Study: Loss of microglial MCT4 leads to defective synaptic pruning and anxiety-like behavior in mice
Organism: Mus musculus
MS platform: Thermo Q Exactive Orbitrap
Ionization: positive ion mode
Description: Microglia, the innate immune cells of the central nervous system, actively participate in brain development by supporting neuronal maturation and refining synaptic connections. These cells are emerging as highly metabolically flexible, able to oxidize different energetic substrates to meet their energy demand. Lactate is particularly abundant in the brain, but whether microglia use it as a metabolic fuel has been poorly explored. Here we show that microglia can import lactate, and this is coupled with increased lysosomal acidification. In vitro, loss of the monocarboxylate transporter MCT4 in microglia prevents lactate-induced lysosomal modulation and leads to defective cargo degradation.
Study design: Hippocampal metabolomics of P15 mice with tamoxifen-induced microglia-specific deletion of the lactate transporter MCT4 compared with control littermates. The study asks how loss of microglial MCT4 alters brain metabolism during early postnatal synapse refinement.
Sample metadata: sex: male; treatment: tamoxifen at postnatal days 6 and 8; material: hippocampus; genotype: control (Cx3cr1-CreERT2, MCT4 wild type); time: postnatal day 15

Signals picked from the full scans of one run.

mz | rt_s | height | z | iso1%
237.661 | 139 | 5.9e3 | - | -
120.056 | 139 | 3.5e3 | - | -
84.584 | 139 | 3.4e3 | - | -
148.087 | 139 | 2.4e3 | - | -
140.082 | 140 | 8.0e4 | - | -
81.045 | 140 | 5.8e4 | - | -
100.063 | 140 | 3.2e4 | - | -
71.061 | 140 | 2.0e4 | - | -
83.058 | 140 | 1.3e4 | - | -
117.066 | 140 | 1.0e4 | - | -
85.076 | 140 | 6.6e3 | - | -
75.055 | 140 | 4.7e3 | - | -
109.076 | 140 | 2.1e3 | - | -
80.050 | 140 | 2.1e3 | - | -
298.274 | 142 | 1.8e4 | 1 | 22
280.264 | 142 | 1.4e4 | - | -
305.269 | 142 | 9.1e3 | - | -
283.263 | 142 | 5.3e3 | - | -
327.251 | 142 | 4.6e3 | - | -
322.296 | 143 | 4.4e3 | - | -
90.177 | 143 | 4.1e3 | - | -
634.453 | 143 | 3.9e3 | - | -
132.034 | 143 | 2.7e3 | - | -
84.731 | 143 | 3.1e3 | - | -
105.042 | 144 | 2.0e5 | 1 | 5
732.555 | 144 | 1.1e5 | - | -
124.087 | 144 | 1.0e5 | - | -
114.066 | 144 | 9.9e4 | 1 | 5
759.574 | 144 | 5.7e4 | - | -
154.990 | 144 | 5.0e4 | 1 | 4
816.555 | 144 | 3.7e4 | 1 | 56
785.589 | 144 | 2.9e4 | - | -
79.990 | 144 | 2.7e4 | - | -
522.356 | 144 | 2.4e4 | 1 | 31
84.058 | 144 | 1.9e4 | - | -
448.342 | 144 | 1.8e4 | 1 | 24
744.555 | 144 | 1.8e4 | - | -
74.097 | 144 | 1.7e4 | - | -
73.029 | 144 | 1.6e4 | - | -
730.594 | 144 | 1.6e4 | - | -
738.508 | 144 | 1.3e4 | 1 | 40
751.547 | 144 | 1.3e4 | - | -
327.272 | 144 | 1.1e4 | 1 | 32
707.542 | 144 | 1.1e4 | 1 | 24
106.951 | 144 | 9.6e3 | - | -
278.248 | 144 | 8.6e3 | - | -
118.086 | 144 | 8.1e3 | - | -
839.636 | 144 | 8.0e3 | - | -
90.177 | 144 | 7.9e3 | - | -
502.374 | 144 | 7.3e3 | - | -
173.079 | 144 | 7.2e3 | - | -
795.574 | 144 | 6.9e3 | - | -
87.399 | 144 | 6.8e3 | - | -
414.322 | 144 | 6.5e3 | - | -
791.542 | 144 | 6.0e3 | - | -
84.284 | 144 | 5.4e3 | - | -
81.393 | 144 | 5.2e3 | - | -
223.064 | 144 | 5.0e3 | - | -
420.764 | 144 | 4.6e3 | - | -
530.324 | 144 | 4.5e3 | - | -
85.393 | 144 | 4.5e3 | - | -
81.729 | 144 | 4.1e3 | - | -
118.032 | 144 | 3.8e3 | - | -
719.578 | 144 | 3.4e3 | - | -
349.295 | 144 | 3.3e3 | - | -
775.605 | 144 | 3.3e3 | - | -
773.529 | 144 | 3.3e3 | - | -
342.861 | 144 | 3.3e3 | - | -
87.510 | 144 | 2.9e3 | - | -
87.174 | 144 | 2.8e3 | - | -
101.067 | 144 | 2.7e3 | - | -
878.570 | 144 | 2.3e3 | - | -
366.322 | 144 | 2.2e3 | - | -
117.110 | 144 | 2.2e3 | - | -
104.107 | 145 | 1.3e5 | 1 | 5
74.071 | 145 | 7.1e4 | - | -
86.097 | 145 | 3.2e4 | - | -
103.955 | 145 | 2.9e4 | - | -
122.925 | 145 | 2.6e4 | - | -
102.091 | 145 | 1.8e4 | - | -
90.977 | 145 | 1.7e4 | - | -
89.507 | 145 | 1.3e4 | - | -
105.954 | 145 | 1.3e4 | - | -
172.133 | 145 | 1.1e4 | - | -
152.022 | 145 | 1.0e4 | - | -
145.980 | 145 | 8.5e3 | - | -
760.514 | 145 | 7.7e3 | - | -
94.065 | 145 | 5.2e3 | - | -
354.319 | 145 | 5.1e3 | - | -
800.550 | 145 | 5.0e3 | - | -
855.574 | 145 | 4.8e3 | - | -
124.923 | 145 | 3.6e3 | - | -
206.886 | 145 | 3.5e3 | - | -
256.152 | 145 | 3.5e3 | - | -
148.061 | 145 | 3.4e3 | - | -
836.546 | 145 | 3.2e3 | - | -
838.538 | 145 | 3.2e3 | - | -
779.541 | 145 | 3.0e3 | - | -
136.049 | 145 | 3.0e3 | - | -
415.763 | 145 | 3.0e3 | - | -
213.955 | 145 | 3.0e3 | - | -
282.279 | 145 | 2.9e3 | - | -
412.242 | 145 | 2.7e3 | - | -
142.123 | 145 | 2.6e3 | - | -
771.568 | 145 | 2.5e3 | - | -
743.542 | 145 | 2.5e3 | - | -
815.542 | 145 | 2.5e3 | - | -
866.529 | 145 | 2.3e3 | - | -
112.021 | 145 | 2.3e3 | - | -
345.282 | 145 | 2.2e3 | - | -
444.764 | 145 | 2.2e3 | - | -
81.505 | 145 | 2.1e3 | - | -
158.045 | 145 | 2.1e3 | - | -
87.622 | 145 | 2.0e3 | - | -
140.082 | 145 | 3.5e3 | - | -
526.293 | 146 | 7.2e4 | 1 | 29
745.558 | 146 | 9.5e3 | - | -
524.372 | 146 | 5.6e3 | - | -
156.042 | 146 | 3.7e3 | - | -
741.526 | 146 | 3.2e3 | - | -
850.558 | 146 | 2.2e3 | - | -
114.066 | 146 | 9.8e4 | - | -
108.081 | 146 | 5.5e3 | - | -
302.306 | 146 | 4.7e3 | - | -
81.988 | 146 | 3.3e3 | - | -
650.440 | 146 | 2.9e3 | - | -
787.547 | 146 | 2.8e3 | - | -
189.053 | 146 | 2.8e3 | - | -
445.368 | 146 | 2.7e3 | - | -
290.610 | 146 | 2.5e3 | - | -
797.588 | 147 | 2.6e3 | - | -
554.288 | 147 | 1.4e5 | 1 | 31
836.616 | 147 | 2.4e4 | - | -
778.539 | 147 | 6.1e3 | - | -
84.731 | 147 | 5.8e3 | - | -
727.546 | 147 | 4.4e3 | - | -
685.204 | 147 | 4.1e3 | - | -
864.647 | 147 | 3.4e3 | - | -
745.592 | 147 | 3.3e3 | - | -
81.729 | 147 | 3.3e3 | - | -
111.522 | 147 | 3.0e3 | - | -
620.393 | 147 | 2.9e3 | - | -
770.511 | 147 | 2.6e3 | - | -
795.609 | 147 | 2.6e3 | - | -
606.377 | 147 | 2.6e3 | - | -
494.327 | 147 | 2.2e3 | - | -
228.232 | 148 | 5.1e4 | 1 | 12
307.212 | 148 | 2.6e3 | - | -
330.228 | 148 | 5.6e3 | - | -
112.021 | 148 | 2.9e3 | - | -
419.756 | 148 | 2.5e3 | - | -
84.911 | 148 | 2.1e3 | - | -
105.042 | 149 | 2.3e5 | - | -
132.003 | 149 | 4.0e3 | - | -
88.112 | 149 | 3.9e3 | - | -
190.912 | 149 | 3.6e3 | - | -
174.938 | 149 | 3.0e3 | - | -
276.872 | 149 | 2.0e3 | - | -
217.105 | 149 | 7.9e3 | - | -
81.729 | 149 | 2.7e3 | - | -
254.248 | 150 | 4.7e5 | 1 | 17
367.336 | 150 | 1.3e5 | 1 | 32
124.087 | 150 | 6.9e4 | - | -
799.545 | 150 | 1.0e4 | - | -
383.167 | 150 | 9.5e3 | - | -
768.588 | 150 | 5.4e3 | - | -
174.128 | 150 | 5.2e3 | - | -
684.204 | 150 | 5.0e3 | - | -
824.557 | 150 | 4.6e3 | - | -
383.332 | 150 | 3.3e3 | - | -
413.305 | 150 | 3.2e3 | - | -
85.505 | 150 | 2.6e3 | - | -
89.507 | 150 | 1.0e4 | - | -
74.097 | 151 | 1.5e4 | - | -
111.039 | 151 | 4.8e3 | - | -
429.271 | 151 | 2.0e3 | - | -
379.300 | 151 | 3.5e3 | - | -
170.097 | 152 | 2.6e5 | - | -
758.570 | 152 | 1.2e5 | - | -
124.087 | 152 | 8.6e4 | - | -
84.508 | 152 | 5.6e4 | - | -
812.610 | 152 | 5.5e4 | - | -
502.293 | 152 | 5.5e4 | 1 | 24
84.619 | 152 | 2.4e4 | - | -
838.632 | 152 | 1.6e4 | - | -
89.507 | 152 | 1.1e4 | - | -
830.570 | 152 | 7.0e3 | - | -
85.393 | 152 | 6.8e3 | - | -
87.399 | 152 | 6.6e3 | - | -
718.575 | 152 | 6.1e3 | - | -
84.284 | 152 | 6.0e3 | - | -
747.610 | 152 | 5.6e3 | - | -
312.326 | 152 | 4.1e3 | - | -
81.729 | 152 | 3.5e3 | - | -
265.159 | 152 | 3.1e3 | - | -
87.510 | 152 | 3.1e3 | - | -
429.374 | 152 | 2.5e3 | - | -
526.293 | 152 | 1.7e5 | 1 | 29
530.288 | 152 | 5.9e4 | 1 | 27
763.596 | 152 | 2.6e4 | 1 | 23
81.617 | 152 | 8.4e3 | - | -
242.926 | 152 | 7.3e3 | - | -
726.543 | 152 | 7.3e3 | - | -
432.764 | 152 | 6.1e3 | - | -
760.643 | 152 | 5.4e3 | - | -
226.952 | 152 | 3.7e3 | - | -
686.203 | 152 | 3.3e3 | - | -
85.505 | 152 | 3.1e3 | - | -
836.545 | 152 | 3.0e3 | - | -
190.144 | 152 | 2.5e3 | - | -
760.677 | 152 | 2.3e3 | - | -
622.408 | 152 | 2.2e3 | - | -
415.764 | 152 | 2.2e3 | - | -
280.264 | 153 | 2.0e5 | 1 | 19
263.237 | 153 | 1.5e4 | - | -
804.554 | 153 | 1.2e4 | - | -
274.873 | 153 | 7.7e3 | - | -
258.900 | 153 | 7.3e3 | - | -
848.557 | 153 | 7.1e3 | - | -
548.275 | 153 | 4.0e3 | - | -
411.741 | 153 | 4.0e3 | 2 | 40
760.528 | 153 | 3.7e3 | - | -
290.847 | 153 | 3.7e3 | - | -
703.576 | 153 | 3.6e3 | - | -
494.810 | 153 | 2.7e3 | - | -
794.606 | 153 | 2.7e3 | - | -
410.848 | 153 | 2.6e3 | - | -
426.823 | 153 | 2.1e3 | - | -
424.342 | 153 | 9.9e3 | - | -
85.393 | 153 | 7.5e3 | - | -
84.731 | 153 | 6.0e3 | - | -
580.361 | 153 | 5.7e3 | - | -
375.215 | 153 | 5.2e3 | - | -
831.573 | 153 | 3.8e3 | - | -
772.586 | 153 | 3.8e3 | - | -
336.327 | 153 | 3.1e3 | - | -
326.887 | 153 | 2.8e3 | - | -
866.528 | 153 | 2.3e3 | - | -
818.604 | 153 | 2.2e3 | - | -
842.569 | 153 | 2.1e3 | - | -
242.248 | 154 | 2.1e4 | - | -
864.647 | 154 | 2.4e3 | - | -
84.057 | 154 | 1.5e4 | - | -
380.338 | 154 | 4.7e3 | - | -
233.079 | 154 | 3.3e3 | - | -
397.347 | 155 | 2.4e4 | 1 | 30
136.112 | 155 | 6.7e3 | - | -
173.079 | 155 | 6.0e3 | - | -
415.357 | 155 | 5.4e3 | - | -
379.336 | 155 | 4.0e3 | - | -
425.346 | 155 | 2.9e3 | - | -
606.377 | 155 | 2.3e3 | - | -
120.026 | 155 | 2.3e3 | - | -
326.379 | 155 | 2.3e3 | - | -
305.248 | 156 | 6.5e4 | - | -
76.039 | 156 | 2.7e4 | - | -
73.029 | 156 | 1.5e4 | - | -
359.167 | 156 | 1.3e4 | - | -
132.003 | 156 | 4.6e3 | - | -
84.067 | 156 | 4.3e3 | - | -
158.964 | 156 | 3.3e3 | - | -
211.131 | 156 | 2.4e3 | - | -
103.006 | 156 | 2.1e3 | - | -
104.046 | 156 | 2.1e3 | - | -
352.322 | 156 | 2.8e3 | - | -
83.058 | 157 | 1.5e4 | - | -
228.233 | 157 | 4.9e3 | - | -
608.393 | 157 | 2.5e3 | - | -
768.555 | 158 | 1.6e5 | 1 | 50
81.045 | 158 | 5.0e4 | - | -
84.619 | 158 | 2.3e4 | - | -
798.542 | 158 | 2.3e4 | 1 | 46
256.264 | 158 | 2.0e4 | - | -
407.756 | 158 | 1.1e4 | - | -
837.620 | 158 | 9.5e3 | - | -
95.060 | 158 | 9.4e3 | - | -
117.066 | 158 | 9.0e3 | - | -
805.558 | 158 | 7.2e3 | - | -
85.076 | 158 | 4.6e3 | - | -
81.393 | 158 | 4.4e3 | - | -
85.505 | 158 | 4.0e3 | - | -
256.152 | 158 | 3.7e3 | - | -
144.988 | 158 | 3.4e3 | - | -
81.729 | 158 | 3.3e3 | - | -
120.056 | 158 | 2.9e3 | - | -
746.513 | 158 | 2.7e3 | - | -
770.510 | 158 | 2.6e3 | - | -
80.049 | 158 | 2.2e3 | - | -
76.039 | 158 | 2.4e4 | - | -
84.057 | 158 | 1.8e4 | - | -
678.508 | 158 | 1.1e4 | 1 | 44
428.270 | 158 | 3.1e3 | - | -
620.393 | 158 | 2.1e3 | - | -
228.008 | 158 | 2.1e3 | - | -
268.264 | 159 | 8.6e4 | 1 | 19
300.290 | 159 | 1.8e4 | - | -
110.522 | 159 | 9.7e3 | - | -
115.070 | 159 | 3.3e3 | - | -
342.337 | 159 | 2.9e3 | - | -
296.147 | 159 | 2.2e3 | - | -
502.293 | 159 | 1.3e5 | 1 | 26
221.994 | 159 | 2.5e3 | - | -
885.547 | 159 | 2.1e3 | - | -
111.020 | 160 | 1.8e4 | - | -
432.764 | 160 | 4.9e3 | - | -
524.275 | 160 | 2.6e3 | - | -
379.300 | 160 | 2.6e3 | - | -
87.174 | 160 | 2.3e3 | - | -
110.020 | 160 | 1.0e5 | - | -
326.306 | 160 | 1.9e4 | 1 | 20
217.105 | 160 | 7.1e3 | - | -
189.053 | 160 | 4.2e3 | - | -
164.144 | 160 | 2.1e3 | - | -
90.977 | 161 | 1.5e4 | - | -
452.278 | 161 | 3.1e3 | - | -
112.021 | 161 | 2.8e3 | - | -
91.006 | 161 | 2.5e3 | - | -
705.527 | 162 | 1.1e4 | - | -
89.507 | 162 | 7.9e3 | - | -
178.991 | 162 | 6.0e3 | - | -
118.123 | 162 | 5.8e3 | - | -
556.304 | 162 | 5.1e3 | - | -
85.169 | 162 | 3.2e3 | - | -
138.058 | 162 | 2.7e3 | - | -
87.622 | 162 | 2.1e3 | - | -
69.045 | 162 | 6.0e4 | - | -
498.346 | 162 | 1.4e4 | - | -
74.097 | 162 | 1.3e4 | - | -
565.539 | 162 | 8.8e3 | - | -
85.393 | 162 | 8.0e3 | - | -
466.330 | 162 | 7.9e3 | - | -
84.731 | 162 | 5.2e3 | - | -
719.542 | 162 | 4.1e3 | - | -
125.000 | 162 | 3.5e3 | - | -
81.729 | 162 | 3.4e3 | - | -
87.510 | 162 | 2.7e3 | - | -
369.352 | 162 | 2.4e3 | - | -
226.159 | 162 | 2.4e3 | - | -
79.990 | 163 | 2.4e4 | - | -
86.097 | 163 | 2.2e4 | - | -
190.912 | 163 | 5.3e3 | - | -
81.988 | 163 | 3.2e3 | - | -
174.938 | 163 | 2.6e3 | - | -
606.377 | 163 | 2.2e3 | - | -
408.759 | 163 | 2.4e3 | - | -
410.849 | 164 | 2.0e3 | - | -
104.107 | 165 | 7.5e4 | - | -
86.096 | 165 | 3.7e4 | - | -
564.536 | 165 | 2.3e4 | - | -
83.058 | 165 | 1.7e4 | - | -
84.057 | 165 | 1.7e4 | - | -
534.296 | 165 | 4.8e3 | - | -
566.542 | 165 | 3.2e3 | - | -
90.507 | 165 | 2.2e3 | - | -
666.435 | 165 | 2.1e3 | - | -
84.508 | 165 | 3.9e4 | - | -
338.342 | 165 | 8.3e3 | - | -
89.507 | 165 | 8.0e3 | - | -
87.398 | 165 | 4.7e3 | - | -
415.321 | 165 | 4.4e3 | - | -
84.284 | 165 | 3.8e3 | - | -
84.945 | 165 | 3.7e3 | - | -
546.525 | 165 | 3.4e3 | 1 | 55
81.393 | 165 | 3.4e3 | - | -
356.353 | 166 | 5.3e3 | - | -
519.325 | 166 | 2.6e3 | - | -
85.281 | 166 | 2.2e3 | - | -
882.600 | 166 | 2.2e3 | - | -
428.771 | 166 | 2.0e3 | - | -
120.026 | 167 | 2.2e3 | - | -
256.264 | 168 | 2.9e5 | 1 | 15
84.057 | 168 | 1.8e4 | - | -
297.290 | 168 | 1.7e4 | - | -
518.322 | 168 | 7.4e3 | - | -
884.544 | 168 | 4.0e3 | - | -
736.492 | 168 | 4.0e3 | 1 | 60
85.505 | 168 | 3.9e3 | - | -
85.281 | 168 | 2.7e3 | - | -
132.056 | 168 | 2.7e3 | - | -
804.496 | 168 | 2.4e3 | - | -
727.546 | 168 | 2.2e3 | - | -
87.174 | 168 | 2.2e3 | - | -
860.612 | 168 | 2.0e3 | - | -
810.602 | 168 | 2.7e5 | 1 | 52
496.340 | 168 | 2.6e5 | 1 | 25
734.570 | 168 | 1.8e5 | 1 | 43
764.523 | 168 | 1.4e5 | - | -
766.539 | 168 | 1.3e5 | 1 | 49
786.601 | 168 | 1.3e5 | 1 | 49
124.087 | 168 | 1.1e5 | - | -
790.539 | 168 | 8.8e4 | - | -
110.020 | 168 | 7.8e4 | - | -
740.523 | 168 | 4.5e4 | - | -
776.559 | 168 | 4.4e4 | 1 | 51
834.602 | 168 | 4.3e4 | 1 | 54
840.555 | 168 | 2.6e4 | 1 | 53
806.570 | 168 | 2.3e4 | 1 | 58
84.619 | 168 | 2.3e4 | - | -
730.539 | 168 | 2.1e4 | 1 | 45
770.561 | 168 | 2.1e4 | 1 | 19
